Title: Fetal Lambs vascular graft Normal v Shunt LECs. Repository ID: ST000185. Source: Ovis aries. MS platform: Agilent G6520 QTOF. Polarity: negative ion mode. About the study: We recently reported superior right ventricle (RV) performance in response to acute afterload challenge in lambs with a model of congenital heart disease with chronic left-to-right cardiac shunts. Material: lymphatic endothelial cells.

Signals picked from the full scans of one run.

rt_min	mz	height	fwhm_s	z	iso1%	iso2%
26.45	276.946	1.8e3	101	-	-	-
26.45	519.843	8.1e2	11	-	-	-
26.46	222.027	1.4e3	35	-	-	-
26.46	807.994	1.2e3	12	-	-	-
26.46	455.835	1.0e3	37	-	-	-
26.48	223.021	1.5e3	27	-	-	-
26.48	434.881	9.3e2	8	-	-	-
26.48	1062.018	8.7e2	47	-	-	-
26.48	311.901	8.5e2	11	-	-	-
26.48	251.018	8.5e2	27	-	-	-
26.48	77.040	8.2e2	40	-	-	-
26.53	216.925	1.3e3	8	-	-	-
26.55	265.032	1.6e3	57	-	-	-
26.55	285.046	8.8e2	16	-	-	-
26.55	325.188	8.2e2	11	-	-	-
26.56	706.995	1.7e3	42	-	-	-
26.56	176.929	1.5e3	52	-	-	-
26.56	166.020	8.2e2	16	-	-	-
26.58	458.830	1.2e3	40	-	-	-
26.60	257.923	1.4e3	56	-	-	-
26.60	430.839	1.3e3	9	-	-	-
26.60	253.026	1.2e3	37	-	-	-
26.60	252.902	1.1e3	21	-	-	-
26.60	264.033	9.1e2	16	-	-	-
26.60	218.926	8.4e2	8	-	-	-
26.61	434.871	1.2e3	11	-	-	-
26.61	257.926	1.0e3	10	-	-	-
26.61	448.881	9.4e2	11	-	-	-
26.61	254.951	9.4e2	6	-	-	-
26.63	244.967	1.8e3	6	-	-	-
26.63	354.954	1.3e3	34	-	-	-
26.63	210.921	8.4e2	14	-	-	-
26.65	358.877	1.5e3	18	-	-	-
26.66	176.926	1.3e3	10	-	-	-
26.66	354.853	1.1e3	46	-	-	-
26.66	168.964	1.0e3	52	-	-	-
26.68	410.854	1.5e3	69	1	36	-
26.68	311.901	1.1e3	34	-	-	-
26.68	432.910	8.7e2	17	-	-	-
26.68	517.851	8.1e2	19	-	-	-
